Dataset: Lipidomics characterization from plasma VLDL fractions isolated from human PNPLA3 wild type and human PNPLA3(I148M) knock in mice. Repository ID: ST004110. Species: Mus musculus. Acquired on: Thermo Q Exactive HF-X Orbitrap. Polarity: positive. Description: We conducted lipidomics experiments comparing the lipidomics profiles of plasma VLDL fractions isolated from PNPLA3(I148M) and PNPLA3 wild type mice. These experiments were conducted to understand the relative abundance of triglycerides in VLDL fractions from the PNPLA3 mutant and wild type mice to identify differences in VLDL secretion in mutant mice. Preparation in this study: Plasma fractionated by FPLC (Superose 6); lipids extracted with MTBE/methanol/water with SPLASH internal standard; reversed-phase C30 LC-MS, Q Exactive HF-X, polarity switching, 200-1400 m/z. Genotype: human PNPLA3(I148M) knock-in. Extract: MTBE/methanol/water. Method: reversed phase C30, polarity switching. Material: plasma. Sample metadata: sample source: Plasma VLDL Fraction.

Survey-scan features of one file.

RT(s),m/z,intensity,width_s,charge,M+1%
1332,751.633,1.9e5,15,-,-
1332,231.120,1.9e5,15,-,-
1332,279.144,1.7e5,30,-,-
1332,323.183,1.6e5,8,-,-
1332,309.154,1.4e5,11,-,-
1333,437.193,2.2e5,14,-,-
1333,381.340,1.6e5,13,-,-
1334,962.855,3.2e5,5,1,59
1334,685.436,3.1e5,14,-,-
1334,443.334,2.2e5,17,-,-
1334,444.324,1.8e5,13,-,-
1334,913.841,2.6e5,11,-,-
1334,308.243,2.2e5,44,-,-
1334,369.298,1.8e5,16,-,-
1334,320.256,1.7e5,4,-,-
1335,265.127,1.9e5,9,-,-
1335,272.186,1.6e5,21,-,-
1335,277.202,1.4e5,11,-,-
1335,1049.130,1.3e5,4,-,-
1336,496.385,1.5e5,8,-,-
1336,327.300,1.4e5,9,-,-
1337,510.405,3.2e5,26,-,-
1337,915.856,2.6e5,5,-,-
1337,469.393,2.0e5,49,-,-
1337,537.505,1.6e5,23,-,-
1338,944.864,5.5e5,12,1,77
1338,886.823,4.5e5,5,-,-
1338,791.690,2.0e5,34,-,-
1338,224.888,1.8e5,13,-,-
1338,361.033,1.7e5,9,-,-
1339,1017.937,4.8e5,5,1,81
1339,203.180,3.1e5,4,-,-
1339,408.332,2.3e5,79,-,-
1339,291.254,2.2e5,49,-,-
1339,279.158,2.0e5,5,-,-
1339,286.238,2.0e5,65,-,-
1339,207.149,1.9e5,6,-,-
1339,255.218,1.7e5,38,-,-
1339,212.195,1.6e5,9,-,-
1339,211.097,1.6e5,18,-,-
1340,737.656,5.3e5,7,1,70
1340,259.242,4.3e5,6,-,-
1340,219.211,4.0e5,5,-,-
1340,287.273,4.0e5,6,-,-
1340,247.242,3.9e5,6,-,-
1340,261.242,3.8e5,8,-,-
1340,215.180,3.7e5,5,-,-
1340,273.258,3.6e5,4,-,-
1340,386.378,3.5e5,7,-,-
1340,278.269,3.4e5,10,-,-
1340,233.226,3.4e5,4,-,-
1340,217.195,3.3e5,4,-,-
1340,294.155,3.1e5,20,-,-
1340,649.593,3.1e5,5,-,-
1340,419.315,3.1e5,8,-,-
1340,477.478,2.5e5,48,-,-
1340,438.337,2.3e5,7,-,-
1340,201.164,2.3e5,4,-,-
1340,674.620,2.1e5,10,-,-
1340,475.394,2.1e5,78,-,-
1340,302.234,2.0e5,11,-,-
1340,969.885,1.9e5,8,-,-
1340,440.385,1.9e5,9,-,-
1340,481.444,1.8e5,7,-,-
1340,214.180,1.8e5,27,-,-
1340,329.245,1.8e5,10,-,-
1340,328.284,1.7e5,5,-,-
1340,420.347,1.7e5,8,-,-
1340,222.171,1.7e5,7,-,-
1340,479.349,1.4e5,7,-,-
1341,280.097,4.0e5,25,-,-
1341,563.536,3.3e5,17,-,-
1341,319.284,3.3e5,9,-,-
1341,723.512,2.6e5,8,-,-
1341,313.996,2.5e5,97,-,-
1341,687.548,2.5e5,4,-,-
1341,716.631,2.3e5,6,-,-
1341,638.628,2.2e5,52,-,-
1341,509.475,2.1e5,7,-,-
1341,371.316,1.9e5,4,-,-
1341,371.102,1.8e5,13,-,-
1341,211.169,1.7e5,17,-,-
1341,700.636,1.5e5,5,-,-
1341,335.978,1.5e5,29,-,-
1341,256.227,1.4e5,8,-,-
1342,938.856,3.7e5,5,1,65
1342,591.566,2.8e5,12,-,-
1342,533.541,2.5e5,121,-,-
1342,673.697,2.3e5,75,-,-
1342,561.572,2.1e5,14,-,-
1342,571.461,2.0e5,33,-,-
1342,549.482,1.9e5,36,-,-
1342,311.145,1.8e5,4,-,-
1342,757.693,1.8e5,12,-,-
1342,593.569,1.7e5,4,-,-
1342,205.075,1.5e5,6,-,-
1343,940.868,3.5e5,6,1,74
1343,1071.939,2.2e5,45,-,-
1343,446.342,2.1e5,8,-,-
1343,771.673,1.9e5,15,-,-
1343,217.120,1.9e5,13,-,-
1343,321.264,1.6e5,29,-,-
1343,911.776,1.6e5,4,-,-
1343,255.145,1.6e5,19,-,-
1343,272.970,2.8e5,202,-,-
1343,549.538,2.5e5,115,-,-
1343,452.358,2.1e5,43,-,-
1343,224.886,1.9e5,7,-,-
1343,288.130,1.2e5,5,-,-
1344,982.879,3.0e5,7,-,-
1344,893.793,2.0e5,6,-,-
1344,327.177,1.5e5,9,-,-
1345,537.525,2.0e5,7,-,-
1345,565.557,1.9e5,4,-,-
1345,1154.153,1.5e5,9,-,-
1346,867.779,3.8e5,5,1,68
1346,990.886,3.6e5,4,1,68
1346,937.819,3.4e5,6,-,-
1346,270.143,1.9e5,17,-,-
1346,313.162,1.9e5,20,-,-
1346,329.157,1.3e5,18,-,-
1347,227.100,3.6e5,21,-,-
1347,1003.901,2.9e5,6,1,78
1347,331.209,1.8e5,18,-,-
1347,547.289,1.7e5,24,-,-
1347,966.040,1.3e5,6,-,-
1348,680.636,5.9e5,7,-,-
1348,210.085,2.1e5,16,-,-
1348,264.181,1.3e5,9,-,-
1348,266.223,1.1e5,5,-,-
1349,914.854,5.8e5,6,1,69
1349,392.314,3.9e5,22,-,-
1349,685.436,3.2e5,20,-,-
1349,287.147,1.9e5,18,-,-
1349,444.324,1.6e5,10,-,-
1350,725.688,2.3e5,24,-,-
1350,212.176,1.9e5,23,-,-
1350,301.126,1.8e5,18,-,-
1350,249.156,1.7e5,20,-,-
1350,911.806,2.9e5,7,1,68
1350,726.611,2.4e5,20,-,-
1350,343.224,1.7e5,18,-,-
1350,278.160,1.6e5,24,-,-
1350,258.156,1.4e5,9,-,-
1350,325.199,1.3e5,6,-,-
1350,775.696,1.3e5,9,-,-
1351,956.865,3.4e5,5,-,-
1351,977.886,3.2e5,6,1,76
1351,518.260,1.4e5,12,-,-
1352,740.702,1.9e5,17,-,-
1352,310.112,1.5e5,6,-,-
1353,406.329,4.2e5,23,1,39
1353,1049.130,2.2e5,17,-,-
1353,851.827,2.0e5,3,-,-
1353,694.650,1.8e5,4,-,-
1353,850.824,1.7e5,4,-,-
1353,311.145,1.5e5,9,-,-
1353,279.158,1.4e5,5,-,-
1353,263.112,1.3e5,17,-,-
1353,392.288,1.2e5,9,-,-
1354,341.266,3.1e5,20,-,-
1354,743.678,2.2e5,16,1,76
1354,265.127,2.0e5,21,-,-
1354,320.256,1.8e5,19,-,-
1354,245.136,1.5e5,11,-,-
1355,310.235,5.5e5,21,-,-
1355,376.319,5.2e5,20,-,-
1355,399.308,3.6e5,21,-,-
1355,266.173,3.2e5,20,-,-
1355,397.383,3.1e5,5,-,-
1355,415.303,2.4e5,18,-,-
1355,209.165,1.9e5,35,-,-
1355,231.120,1.8e5,19,-,-
1355,263.082,1.8e5,29,-,-
1355,466.376,1.7e5,15,-,-
1355,233.101,1.5e5,9,-,-
1356,680.580,3.3e5,17,-,-
1356,785.688,2.9e5,21,-,-
1356,437.193,1.9e5,19,-,-
1356,337.234,1.7e5,13,-,-
1356,432.281,1.6e5,5,-,-
1356,329.194,1.5e5,20,-,-
1356,309.203,1.3e5,12,-,-
1357,739.573,3.2e5,20,1,64
1357,207.085,2.8e5,20,-,-
1357,770.691,2.4e5,20,-,-
1357,705.591,2.0e5,16,-,-
1357,251.125,1.6e5,16,-,-
1357,240.108,1.4e5,15,-,-
1357,1077.162,1.4e5,8,-,-
1357,279.144,1.4e5,14,-,-
1358,946.880,3.2e5,11,1,64
1358,751.633,2.3e5,16,-,-
1358,409.198,2.0e5,16,-,-
1358,214.217,1.6e5,14,-,-
1358,343.246,1.3e5,6,-,-
1359,679.576,5.5e5,19,-,-
1359,443.334,2.1e5,20,-,-
1359,341.157,1.8e5,16,-,-
1359,686.440,1.7e5,17,-,-
